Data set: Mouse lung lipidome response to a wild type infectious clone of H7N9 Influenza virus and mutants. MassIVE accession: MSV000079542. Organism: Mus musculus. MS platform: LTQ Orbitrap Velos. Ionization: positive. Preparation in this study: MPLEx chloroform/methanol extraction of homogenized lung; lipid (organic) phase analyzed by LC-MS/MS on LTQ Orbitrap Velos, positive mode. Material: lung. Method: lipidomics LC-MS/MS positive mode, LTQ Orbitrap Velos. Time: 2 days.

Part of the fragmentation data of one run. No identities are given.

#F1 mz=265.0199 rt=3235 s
ABUNDANT	247.217
LESS ABUNDANT	205.186, 207.166, 223.064, 229.214, 246.244
LOW ABUNDANCE	163.158, 189.061, 193.030, 220.769

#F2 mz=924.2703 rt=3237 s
ABUNDANT	429.118, 889.153
LESS ABUNDANT	355.085, 864.847, 888.024
LOW ABUNDANCE	445.261, 534.486, 806.635, 860.818, 865.749

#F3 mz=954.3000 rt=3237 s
ABUNDANT	341.021, 354.964, 356.187, 429.091, 430.143, 431.062
LESS ABUNDANT	445.021, 595.048, 653.159, 891.210

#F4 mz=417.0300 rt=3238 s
ABUNDANT	346.975
LESS ABUNDANT	328.964, 344.977, 345.978, 417.035
LOW ABUNDANCE	154.934, 254.916, 326.963, 401.006

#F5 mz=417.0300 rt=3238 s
ABUNDANT	328.949
LESS ABUNDANT	327.062, 327.911, 401.117
LOW ABUNDANCE	266.169, 313.834, 329.944, 343.278, 353.987, 399.358

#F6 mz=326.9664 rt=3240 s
ABUNDANT	326.966
LOW ABUNDANCE	98.985, 296.920, 311.941, 312.942

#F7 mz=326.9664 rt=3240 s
ABUNDANT	250.986
LOW ABUNDANCE	175.055, 195.071, 227.121, 267.234, 291.364, 299.251, 309.262, 310.327

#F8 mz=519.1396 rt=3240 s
ABUNDANT	149.045, 281.052, 299.062
LESS ABUNDANT	167.056, 221.085, 344.977, 359.029, 415.038
LOW ABUNDANCE	223.064, 341.019

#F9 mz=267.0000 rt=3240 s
ABUNDANT	263.783

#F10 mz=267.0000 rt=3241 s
ABUNDANT	249.097
LESS ABUNDANT	155.123, 169.090, 193.112, 197.223, 211.204, 225.257, 231.278
LOW ABUNDANCE	98.988, 167.122

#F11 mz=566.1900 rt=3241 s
ABUNDANT	311.084
LESS ABUNDANT	342.275, 521.018, 521.708, 548.208, 549.455
LOW ABUNDANCE	177.064, 251.138, 447.206, 503.332

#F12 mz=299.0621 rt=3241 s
ABUNDANT	199.122, 239.161, 281.214
LESS ABUNDANT	243.260, 262.264, 263.257, 267.205, 271.188, 282.295, 283.016

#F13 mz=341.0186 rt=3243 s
ABUNDANT	324.944, 326.041
LESS ABUNDANT	281.285, 323.332
LOW ABUNDANCE	209.190, 253.243, 266.260, 267.203, 269.196, 284.314

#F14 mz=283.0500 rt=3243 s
ABUNDANT	283.049
LOW ABUNDANCE	266.017, 267.017, 269.000

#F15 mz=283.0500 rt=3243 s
ABUNDANT	265.178, 266.729
LESS ABUNDANT	95.131, 195.198, 247.267
LOW ABUNDANCE	133.091, 181.199, 198.992, 201.246, 223.015

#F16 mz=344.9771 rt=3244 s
ABUNDANT	303.089, 327.186, 328.206
LESS ABUNDANT	151.085, 183.197, 212.107, 232.217, 300.303, 302.293, 314.908

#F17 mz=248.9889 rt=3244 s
ABUNDANT	231.204
LESS ABUNDANT	139.113, 149.171, 161.175, 185.200, 187.179, 189.175, 205.094, 207.104, 208.109

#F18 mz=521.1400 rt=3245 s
ABUNDANT	505.141
LESS ABUNDANT	281.053, 282.032, 283.037
LOW ABUNDANCE	476.518, 502.531, 503.509, 504.337, 505.848

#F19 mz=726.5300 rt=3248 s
ABUNDANT	364.265, 365.233, 366.209
LESS ABUNDANT	361.286, 362.288, 363.302, 708.546
LOW ABUNDANCE	585.510, 667.488

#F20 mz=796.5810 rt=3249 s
ABUNDANT	184.029, 753.565
LESS ABUNDANT	655.608
LOW ABUNDANCE	412.298, 505.294, 673.605, 737.597, 754.557, 778.648

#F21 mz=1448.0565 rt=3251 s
ABUNDANT	716.633, 732.615
LESS ABUNDANT	731.715, 758.667, 899.614, 915.780, 1265.948, 1388.259, 1430.121
LOW ABUNDANCE	1325.752

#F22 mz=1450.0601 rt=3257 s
ABUNDANT	692.641, 716.700, 718.852, 734.636
LESS ABUNDANT	717.731, 732.747, 733.637, 758.726, 840.588
LOW ABUNDANCE	1267.316

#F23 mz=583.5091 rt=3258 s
ABUNDANT	279.205
LESS ABUNDANT	203.104, 269.236, 285.165, 491.535, 565.637
LOW ABUNDANCE	267.126, 271.314, 277.180, 509.496

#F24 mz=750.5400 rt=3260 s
ABUNDANT	609.561
LESS ABUNDANT	364.303, 365.289, 387.326, 390.301, 732.600
LOW ABUNDANCE	361.329, 366.269, 386.330, 610.226

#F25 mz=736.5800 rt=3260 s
ABUNDANT	184.074
LESS ABUNDANT	185.077, 186.078
LOW ABUNDANCE	125.000

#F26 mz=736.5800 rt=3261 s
ABUNDANT	183.987
LESS ABUNDANT	184.962, 185.992

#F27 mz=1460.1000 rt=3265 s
ABUNDANT	768.705
LESS ABUNDANT	692.998, 693.645, 744.856, 767.748, 1401.300
LOW ABUNDANCE	742.599, 813.829, 909.621, 1423.490

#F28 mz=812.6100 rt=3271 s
ABUNDANT	183.964
LESS ABUNDANT	184.964, 627.550
LOW ABUNDANCE	185.980, 261.983, 752.897, 753.566, 794.643

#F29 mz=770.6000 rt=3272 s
ABUNDANT	184.002
LESS ABUNDANT	185.004, 711.492, 727.502
LOW ABUNDANCE	186.023, 629.553, 647.562, 710.519

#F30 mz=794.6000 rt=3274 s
ABUNDANT	183.985
LESS ABUNDANT	184.981, 653.558, 735.509
LOW ABUNDANCE	185.961, 553.368, 611.615, 652.624, 734.519, 776.611

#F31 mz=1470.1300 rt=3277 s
ABUNDANT	734.853, 735.767
LESS ABUNDANT	736.626, 749.679
LOW ABUNDANCE	737.583, 748.699, 750.660, 918.687, 919.706, 1411.178

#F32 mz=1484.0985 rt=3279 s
ABUNDANT	734.593, 750.582
LESS ABUNDANT	735.639, 736.749, 748.719, 749.609
LOW ABUNDANCE	718.706, 764.627, 766.600, 1425.072

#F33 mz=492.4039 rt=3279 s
ABUNDANT	184.074
LESS ABUNDANT	149.024, 253.273
LOW ABUNDANCE	104.109, 151.087, 185.921, 226.123, 252.267, 254.273, 291.272

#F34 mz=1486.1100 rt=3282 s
ABUNDANT	718.727, 736.651, 750.416, 751.662, 752.570
LESS ABUNDANT	719.601, 734.696, 735.659, 768.666, 1119.898

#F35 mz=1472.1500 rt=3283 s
ABUNDANT	184.073
LESS ABUNDANT	185.077, 186.078
LOW ABUNDANCE	125.000, 736.578

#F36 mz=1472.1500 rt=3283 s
ABUNDANT	735.645, 736.646, 737.633
LESS ABUNDANT	734.657, 738.617, 749.656, 750.694, 751.654
LOW ABUNDANCE	919.683, 1413.265

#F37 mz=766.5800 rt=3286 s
ABUNDANT	183.984, 625.532
LESS ABUNDANT	526.352
LOW ABUNDANCE	480.413, 706.536, 707.526

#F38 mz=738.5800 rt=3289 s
ABUNDANT	184.074
LESS ABUNDANT	185.077, 186.078, 187.082
LOW ABUNDANCE	118.050, 125.000

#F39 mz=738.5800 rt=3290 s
ABUNDANT	184.009, 185.004, 186.005
LESS ABUNDANT	187.021
LOW ABUNDANCE	187.971, 597.627, 679.581, 695.523

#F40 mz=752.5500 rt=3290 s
ABUNDANT	390.276, 391.299, 392.311, 734.591
LESS ABUNDANT	362.286, 364.253, 365.256, 366.255, 388.298, 389.312

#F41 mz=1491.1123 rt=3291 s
ABUNDANT	734.646, 757.641, 758.633
LESS ABUNDANT	698.527, 748.624, 756.641
LOW ABUNDANCE	573.509, 697.598, 749.663, 772.623

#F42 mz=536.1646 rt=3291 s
ABUNDANT	149.045, 281.052, 299.062
LESS ABUNDANT	167.056, 221.085, 344.977, 359.029, 415.038
LOW ABUNDANCE	223.064, 341.019

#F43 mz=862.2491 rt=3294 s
ABUNDANT	183.963, 355.059, 371.137, 429.110, 445.164, 654.940, 802.667
LESS ABUNDANT	341.012, 677.662, 801.646

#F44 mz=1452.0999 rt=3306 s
ABUNDANT	718.623, 734.623
LESS ABUNDANT	732.743, 748.718, 917.793
LOW ABUNDANCE	716.588, 717.662, 719.316, 735.654, 1393.205

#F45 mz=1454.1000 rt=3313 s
ABUNDANT	719.672, 720.640, 734.615
LESS ABUNDANT	718.616, 735.691, 736.617, 748.715
LOW ABUNDANCE	749.655, 917.743, 1395.095

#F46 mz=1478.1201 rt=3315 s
ABUNDANT	734.604, 744.644
LESS ABUNDANT	718.697, 748.594, 758.619
LOW ABUNDANCE	735.528, 760.674, 917.745, 927.677, 1419.148

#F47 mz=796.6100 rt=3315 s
ABUNDANT	183.999
LESS ABUNDANT	184.964, 655.603
LOW ABUNDANCE	186.021, 653.646, 654.598, 737.530, 753.523

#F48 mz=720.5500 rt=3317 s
ABUNDANT	579.564
LESS ABUNDANT	184.004, 551.533, 578.631
LOW ABUNDANCE	577.571, 580.567, 596.545

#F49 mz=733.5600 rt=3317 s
ABUNDANT	184.031, 684.224
LESS ABUNDANT	185.057
LOW ABUNDANCE	237.094, 237.975, 592.878, 683.315

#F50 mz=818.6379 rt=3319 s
ABUNDANT	677.567, 760.644
LESS ABUNDANT	759.606
LOW ABUNDANCE	183.992, 633.613, 678.392, 758.687, 800.690

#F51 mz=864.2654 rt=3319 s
ABUNDANT	355.047, 815.216
LESS ABUNDANT	280.984, 371.050, 429.074, 445.076, 503.064, 577.051, 782.573, 829.214

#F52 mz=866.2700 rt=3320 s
ABUNDANT	817.104
LESS ABUNDANT	355.012, 356.009, 357.021, 371.089, 505.171, 579.186, 831.309
LOW ABUNDANCE	429.124, 431.076

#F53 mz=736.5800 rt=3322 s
ABUNDANT	184.073
LESS ABUNDANT	185.077, 186.078
LOW ABUNDANCE	125.000

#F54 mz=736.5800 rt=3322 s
ABUNDANT	184.030
LESS ABUNDANT	185.017, 186.006

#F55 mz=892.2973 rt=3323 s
ABUNDANT	355.031
LESS ABUNDANT	281.023, 341.017, 371.110, 429.078, 445.124, 503.089, 577.123, 815.229, 829.191

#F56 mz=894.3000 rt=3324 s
ABUNDANT	355.090, 356.159, 357.059, 817.325
LESS ABUNDANT	429.149, 447.141, 505.229, 579.093, 816.613, 831.291

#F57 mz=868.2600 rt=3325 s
ABUNDANT	819.097
LESS ABUNDANT	355.044, 356.042, 357.082, 358.161, 359.139, 431.121, 505.224, 833.191
LOW ABUNDANCE	447.127

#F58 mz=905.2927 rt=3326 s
ABUNDANT	635.537, 638.219, 887.864
LESS ABUNDANT	566.209, 698.060, 767.628, 778.648, 842.776, 886.642, 888.843

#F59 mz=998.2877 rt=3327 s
ABUNDANT	429.157, 963.297
LESS ABUNDANT	281.087, 341.088, 355.073, 371.104, 445.185, 503.159, 962.204
LOW ABUNDANCE	267.098

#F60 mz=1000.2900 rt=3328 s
ABUNDANT	965.280
LESS ABUNDANT	281.310, 342.037, 355.155, 429.054, 430.183, 431.214, 503.251, 505.122, 964.163
